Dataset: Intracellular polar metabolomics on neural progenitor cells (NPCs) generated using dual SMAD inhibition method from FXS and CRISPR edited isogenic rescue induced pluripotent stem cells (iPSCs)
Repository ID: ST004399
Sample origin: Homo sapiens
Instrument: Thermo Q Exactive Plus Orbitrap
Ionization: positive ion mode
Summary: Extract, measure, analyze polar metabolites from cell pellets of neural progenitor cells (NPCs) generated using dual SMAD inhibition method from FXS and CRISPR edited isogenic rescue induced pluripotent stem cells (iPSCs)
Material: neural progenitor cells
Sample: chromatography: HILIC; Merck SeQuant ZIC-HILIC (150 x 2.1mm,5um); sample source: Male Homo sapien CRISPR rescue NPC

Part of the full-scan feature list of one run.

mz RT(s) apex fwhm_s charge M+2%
212.105 299 8.3e4 10 - -
302.171 299 7.1e4 17 - -
183.088 299 6.9e4 14 - -
247.106 299 5.3e4 10 - -
329.181 300 8.2e4 21 - -
128.090 302 7.6e4 11 - -
263.081 302 6.4e4 11 - -
147.055 302 6.0e4 20 - -
238.071 302 5.5e4 13 - -
114.055 303 2.9e5 36 - -
112.046 303 1.0e5 14 - -
207.017 303 8.0e4 30 - -
253.121 304 1.6e5 17 - -
101.108 304 1.5e5 109 - -
128.954 304 1.4e5 19 - -
148.116 304 9.3e4 51 - -
143.040 304 6.5e4 24 - -
113.048 306 2.9e5 16 - -
332.192 306 2.8e5 19 - -
208.144 306 2.2e5 116 - -
119.118 306 9.7e4 74 - -
161.128 306 8.6e4 41 - -
248.077 306 7.3e4 20 - -
206.040 306 7.1e4 9 - -
461.167 306 6.8e4 13 - -
237.123 306 5.1e4 14 - -
114.111 307 2.1e5 94 - -
118.082 307 1.6e5 80 - -
94.040 307 8.2e4 14 - -
477.170 307 7.1e4 6 - -
141.051 307 7.0e4 13 - -
158.165 307 6.7e4 23 - -
257.149 307 5.3e4 16 - -
169.097 309 3.6e5 50 - -
117.139 309 3.2e5 14 - -
140.082 309 2.1e5 139 - -
211.108 309 1.6e5 102 - -
135.092 309 8.6e4 17 - -
127.039 309 7.2e4 17 - -
116.090 309 6.6e4 17 - -
195.076 309 5.2e4 10 - -
268.111 309 4.2e4 7 - -
164.037 310 3.7e5 11 - -
123.040 310 3.3e5 96 - -
157.133 310 3.1e5 33 - -
162.112 310 2.6e5 103 - -
146.027 310 2.2e5 17 - -
165.102 310 1.9e5 97 - -
146.165 310 1.2e5 36 - -
186.076 310 1.1e5 29 - -
416.373 310 9.3e4 47 - -
100.022 310 9.2e4 16 - -
98.984 310 8.4e4 11 - -
105.122 310 6.8e4 20 - -
89.071 310 6.3e4 23 - -
102.092 312 2.7e5 169 - -
193.064 312 2.4e5 23 - -
143.118 312 1.2e5 30 - -
160.062 312 1.0e5 137 - -
284.196 312 1.0e5 79 - -
208.133 312 8.2e4 29 - -
135.055 312 5.7e4 10 - -
203.102 313 1.6e5 23 - -
253.085 313 1.3e5 16 - -
193.154 313 1.2e5 51 - -
169.133 313 8.1e4 27 - -
122.077 313 6.0e4 17 - -
195.106 314 1.6e5 60 - -
120.102 314 1.6e5 27 - -
112.076 314 8.5e4 94 - -
248.169 314 7.7e4 27 - -
96.081 316 2.7e5 77 - -
176.066 316 2.0e5 9 - -
174.076 316 1.9e5 14 - -
123.092 316 1.7e5 103 - -
209.092 316 1.4e5 102 - -
182.165 316 1.4e5 36 - -
151.098 316 1.2e5 11 - -
213.159 316 7.4e4 17 - -
71.061 316 7.3e4 36 - -
106.053 316 6.6e4 14 - -
161.071 316 6.3e4 14 - -
405.199 316 6.1e4 11 - -
172.116 317 3.4e5 137 - -
190.107 317 2.6e5 94 - -
262.164 317 2.1e5 23 - -
183.113 317 2.1e5 110 - -
144.113 317 2.0e5 44 - -
142.097 317 1.7e5 110 - -
428.275 317 1.4e5 20 - -
210.079 317 1.3e5 10 - -
149.128 317 1.2e5 51 - -
73.085 317 9.0e4 74 - -
247.106 317 7.5e4 10 - -
175.097 317 7.1e4 11 - -
355.368 317 6.3e4 10 - -
91.095 317 5.5e4 14 - -
158.129 319 2.7e5 50 - -
89.108 319 2.3e5 60 - -
114.103 319 2.1e5 54 - -
129.139 319 1.8e5 26 - -
184.181 319 1.4e5 43 - -
210.112 319 1.1e5 19 - -
282.119 319 6.6e4 10 - -
217.154 319 5.4e4 9 - -
203.175 320 3.3e5 43 - -
85.076 320 2.6e5 139 - -
153.102 320 2.1e5 150 - -
125.107 320 2.0e5 114 - -
173.128 320 1.8e5 18 - -
339.373 320 1.7e5 33 - -
192.113 320 1.4e5 34 - -
140.068 320 1.3e5 21 - -
196.133 320 9.9e4 11 - -
87.056 320 9.5e4 166 - -
191.186 320 7.7e4 11 - -
134.071 320 7.2e4 21 - -
175.086 320 7.2e4 19 - -
250.093 322 5.1e5 103 - -
213.123 322 4.2e5 44 - -
150.077 322 3.4e5 20 - -
283.070 322 3.2e5 7 - -
152.118 322 2.7e5 71 - -
137.071 322 2.3e5 127 - -
472.175 322 2.2e5 7 - -
193.097 322 1.8e5 80 - -
139.106 322 1.6e5 27 - -
132.097 322 1.6e5 9 - -
318.113 322 1.5e5 11 - -
212.139 322 1.2e5 16 - -
163.086 322 1.1e5 11 - -
190.097 322 1.1e5 110 - -
114.128 322 1.1e5 116 - -
316.189 322 1.1e5 14 - -
220.040 322 1.1e5 29 - -
227.102 322 9.8e4 53 - -
103.087 322 7.0e4 23 - -
189.160 322 6.5e4 10 - -
168.076 323 3.7e5 10 - -
154.134 323 3.4e5 60 - -
158.081 323 2.7e5 63 - -
227.113 323 2.6e5 11 - -
187.108 323 2.2e5 142 - -
128.118 323 2.1e5 46 - -
252.144 323 1.8e5 16 - -
182.129 323 1.6e5 11 - -
223.165 323 1.5e5 46 - -
200.184 323 1.4e5 67 - -
222.112 323 1.4e5 50 - -
120.091 323 1.4e5 29 - -
164.118 323 1.2e5 11 - -
176.118 323 9.6e4 90 - -
344.204 324 5.8e5 13 - -
144.102 324 3.4e5 23 - -
533.124 324 2.6e5 8 - -
345.196 324 1.7e5 6 - -
133.076 324 1.4e5 16 - -
164.067 324 1.1e5 107 - -
200.092 324 1.0e5 6 - -
180.088 324 8.8e4 37 - -
76.076 326 4.1e5 16 - -
110.071 326 3.3e5 110 - -
315.017 326 2.8e5 7 - -
374.160 326 2.4e5 8 - -
396.227 326 1.7e5 7 - -
343.218 326 1.3e5 7 - -
734.275 327 3.8e5 7 - -
184.060 327 1.9e5 10 - -
286.159 329 3.7e5 6 - -
74.060 329 3.6e5 20 - -
299.043 329 2.8e5 8 - -
128.071 329 2.2e5 189 - -
342.169 329 2.0e5 8 - -
210.196 329 2.0e5 47 - -
312.195 330 6.0e5 17 - -
84.045 330 3.8e5 27 - -
84.081 330 3.0e5 109 - -
85.029 332 4.9e5 14 - -
116.107 332 1.9e5 28 - -
243.105 333 5.5e5 24 - -
477.099 333 2.9e5 13 - -
119.300 334 6.7e5 18 - -
240.121 334 6.5e5 14 - -
79.478 334 5.9e5 14 - -
953.901 334 5.1e5 17 - -
506.202 334 2.9e5 24 - -
81.976 334 2.9e5 11 - -
70.065 334 2.3e5 23 - -
242.098 336 6.1e5 15 - -
237.091 336 3.8e5 27 - -
143.118 336 3.2e5 13 - -
96.045 336 2.2e5 196 - -
186.123 337 5.9e5 13 - -
206.127 337 4.0e5 16 - -
954.901 339 3.5e5 10 - -
81.976 340 3.4e5 11 - -
755.254 343 2.7e5 11 - -
91.029 344 2.2e5 74 - -
977.382 347 4.5e5 10 - -
102.055 347 3.8e5 17 - -
